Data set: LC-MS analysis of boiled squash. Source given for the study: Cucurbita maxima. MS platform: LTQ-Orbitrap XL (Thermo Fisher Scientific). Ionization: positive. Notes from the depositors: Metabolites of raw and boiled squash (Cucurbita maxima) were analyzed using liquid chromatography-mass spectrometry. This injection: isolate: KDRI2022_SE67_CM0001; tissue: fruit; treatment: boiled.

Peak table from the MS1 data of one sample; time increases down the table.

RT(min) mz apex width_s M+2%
4.79 152.037 8.4e6 10 5
4.79 128.019 7.4e6 10 14
4.79 125.986 6.0e6 10 -
4.79 242.000 4.7e6 12 27
4.79 239.967 3.7e6 10 11
4.79 167.013 3.0e6 10 -
4.79 423.955 2.1e6 10 46
4.79 268.948 1.0e6 12 -
4.79 309.974 1.0e6 12 30
4.79 382.928 8.5e5 12 -
4.79 337.969 7.7e5 12 41
4.79 102.034 7.6e5 9 -
4.79 129.020 7.5e5 7 6
4.79 198.940 6.7e5 10 8
4.79 197.041 6.1e5 12 13
4.86 125.986 2.2e6 6 -
4.96 158.003 9.7e5 13 -
5.08 195.088 6.9e5 28 -
5.08 130.086 6.3e5 5 -
5.14 147.113 1.7e7 7 -
5.14 203.223 9.6e5 21 -
5.16 147.113 1.5e7 10 -
5.16 132.085 6.2e5 5 -
5.19 148.116 1.0e6 6 -
5.22 131.081 2.7e7 6 -
5.22 130.086 1.7e6 10 -
5.27 206.993 1.4e6 8 -
5.27 290.954 1.1e6 8 -
5.32 1139.652 7.0e5 27 23
5.35 212.842 6.1e6 6 -
5.35 296.804 3.0e6 6 -
5.35 380.765 2.5e6 6 -
5.35 124.923 2.5e6 8 -
5.35 174.886 1.7e6 8 -
5.35 464.726 1.6e6 8 -
5.35 214.840 1.3e6 6 -
5.35 548.688 1.3e6 8 -
5.35 554.644 8.7e5 6 -
5.35 382.763 8.7e5 6 -
5.35 632.649 8.7e5 8 -
5.35 470.683 8.7e5 6 -
5.35 386.721 8.5e5 6 -
5.35 273.136 7.9e5 18 -
5.35 298.802 7.5e5 6 -
5.35 466.724 6.7e5 8 -
5.35 550.686 6.6e5 8 -
5.37 122.925 2.5e7 9 -
5.37 716.611 7.8e5 8 -
5.40 190.912 8.0e5 15 -
5.42 274.873 1.2e6 9 -
5.42 526.757 9.0e5 7 38
5.42 442.796 8.6e5 7 -
5.42 358.835 7.9e5 9 -
5.42 610.719 6.2e5 7 -
5.45 122.925 2.9e7 9 15
5.45 290.847 1.4e7 9 28
5.45 206.886 1.3e7 10 21
5.45 542.731 5.4e6 7 50
5.45 458.770 4.8e6 7 41
5.45 374.809 3.1e6 7 34
5.45 626.693 2.5e6 7 55
5.45 710.654 2.3e6 7 67
5.45 794.616 1.8e6 7 73
5.45 878.577 1.4e6 7 79
5.45 964.537 9.1e5 7 -
5.45 962.539 8.3e5 7 -
5.47 189.160 1.1e7 7 -
5.47 175.119 9.5e6 6 -
5.47 134.081 1.0e6 6 -
5.47 227.116 6.2e5 7 -
5.47 754.799 6.1e5 6 -
5.49 251.031 7.3e6 6 15
5.49 334.992 4.4e6 6 21
5.49 418.953 3.2e6 6 -
5.49 502.915 2.1e6 6 34
5.49 586.876 2.0e6 6 39
5.49 670.838 1.4e6 4 52
5.49 297.036 1.3e6 6 -
5.49 420.951 9.1e5 6 -
5.49 246.181 6.2e5 4 -
5.52 175.119 8.5e7 4 -
5.52 213.075 1.4e7 6 8
5.52 176.122 5.7e6 6 -
5.52 349.231 4.4e6 6 -
5.52 387.186 3.5e6 6 -
5.52 425.142 1.9e6 4 -
5.52 176.116 1.3e6 6 -
5.52 123.594 1.2e6 6 -
5.57 304.150 1.7e6 9 -
5.57 336.949 9.4e5 10 -
5.59 543.132 6.1e6 6 6
5.59 337.172 2.7e6 7 -
5.59 298.993 2.4e6 7 7
5.59 867.238 9.3e5 7 -
5.59 174.896 7.4e5 6 -
5.59 266.160 7.0e5 7 -
5.59 196.082 6.9e5 13 -
5.62 381.079 9.3e6 7 7
5.62 203.103 1.8e6 7 -
5.62 682.240 1.5e6 6 -
5.62 505.176 1.0e6 9 2
5.62 438.101 9.8e5 7 -
5.62 641.109 7.5e5 7 -
5.64 520.187 5.1e6 6 -
5.64 388.181 2.0e6 10 -
5.64 723.196 1.6e6 6 5
5.64 343.123 1.5e6 10 3
5.64 360.150 1.3e6 10 -
5.64 179.074 1.2e6 7 -
5.64 610.219 8.7e5 6 -
5.64 603.153 8.4e5 9 -
5.64 134.045 7.6e5 4 -
5.66 106.050 7.8e6 7 -
5.66 106.086 6.0e6 6 -
5.66 448.166 4.8e6 6 2
5.66 441.100 2.4e6 9 3
5.66 637.230 1.7e6 9 5
5.66 225.087 8.5e5 9 -
5.69 133.061 7.8e7 4 1
5.69 475.177 1.2e7 9 3
5.69 147.076 2.3e6 4 -
5.69 393.090 2.0e6 9 2
5.69 279.047 1.0e6 7 -
5.71 106.050 7.2e6 9 -
5.71 268.139 6.1e6 8 -
5.71 134.064 3.4e6 6 13
5.71 116.034 2.6e6 4 -
5.71 799.283 2.3e6 8 -
5.71 705.185 8.9e5 9 6
5.74 133.061 6.6e7 6 1
5.74 135.048 3.0e6 5 -
5.74 148.080 1.2e6 5 -
5.76 134.045 9.9e7 6 1
5.76 476.161 1.3e7 9 3
5.76 116.034 9.5e6 9 -
5.76 800.267 4.8e6 8 9
5.76 394.074 2.5e6 8 2
5.76 120.066 1.9e6 5 -
5.79 147.076 1.0e8 9 1
5.79 130.050 1.7e7 6 -
5.79 189.135 6.1e6 8 -
5.79 135.048 4.4e6 8 -
5.79 150.076 2.5e6 5 -
5.79 104.107 2.0e6 5 -
5.79 134.047 9.0e5 9 79
5.82 147.076 1.1e8 6 1
5.82 134.045 6.6e7 9 1
5.82 184.073 3.0e6 11 -
5.82 489.192 1.6e6 9 -
5.82 813.299 1.2e6 6 -
5.82 293.145 8.6e5 6 -
5.82 148.073 6.7e5 9 -
5.84 147.079 1.1e6 8 -
5.84 147.073 9.4e5 6 -
5.87 104.107 2.2e7 10 -
5.87 130.050 1.3e7 10 -
5.87 651.245 2.5e6 8 -
5.87 148.060 1.5e6 4 -
5.89 150.076 3.1e7 9 1
5.89 104.107 2.0e7 6 -
5.89 120.066 1.4e7 6 -
5.89 638.214 4.4e6 9 5
5.89 654.245 2.4e6 6 -
5.89 624.234 1.7e6 6 -
5.89 543.132 1.6e6 7 6
5.89 492.192 9.7e5 7 -
5.89 132.066 9.0e5 6 -
5.89 295.113 6.8e5 7 -
5.89 550.234 6.5e5 9 -
5.92 104.071 1.5e7 4 1
5.92 314.108 1.9e6 6 -
5.92 462.182 1.7e6 7 -
5.92 102.055 1.3e6 7 -
5.92 300.129 9.8e5 6 -
5.92 252.108 9.6e5 7 -
5.92 247.058 7.0e5 12 -
5.94 120.066 1.1e7 4 -
5.94 652.229 3.2e6 7 -
5.94 163.060 2.9e6 4 -
5.94 219.026 2.9e6 9 7
5.94 261.037 1.4e6 10 -
5.94 279.047 1.4e6 7 -
5.94 148.079 9.9e5 6 -
5.94 446.187 9.3e5 6 -
5.94 127.039 7.0e5 6 -
5.97 104.071 4.2e7 6 -
5.97 490.176 5.9e6 9 3
5.97 258.110 4.8e6 9 1
5.97 198.097 3.1e6 9 -
5.97 328.124 9.9e5 6 -
5.99 148.060 7.2e7 9 1
5.99 163.060 3.5e6 4 -
5.99 134.081 1.4e6 7 -
5.99 161.092 1.2e6 9 -
6.01 217.082 7.1e5 9 -
6.04 104.071 1.4e7 6 -
6.04 343.123 2.6e6 11 2
6.04 127.039 2.3e6 5 -
6.04 148.058 8.2e5 11 -
6.07 183.086 1.5e6 10 -
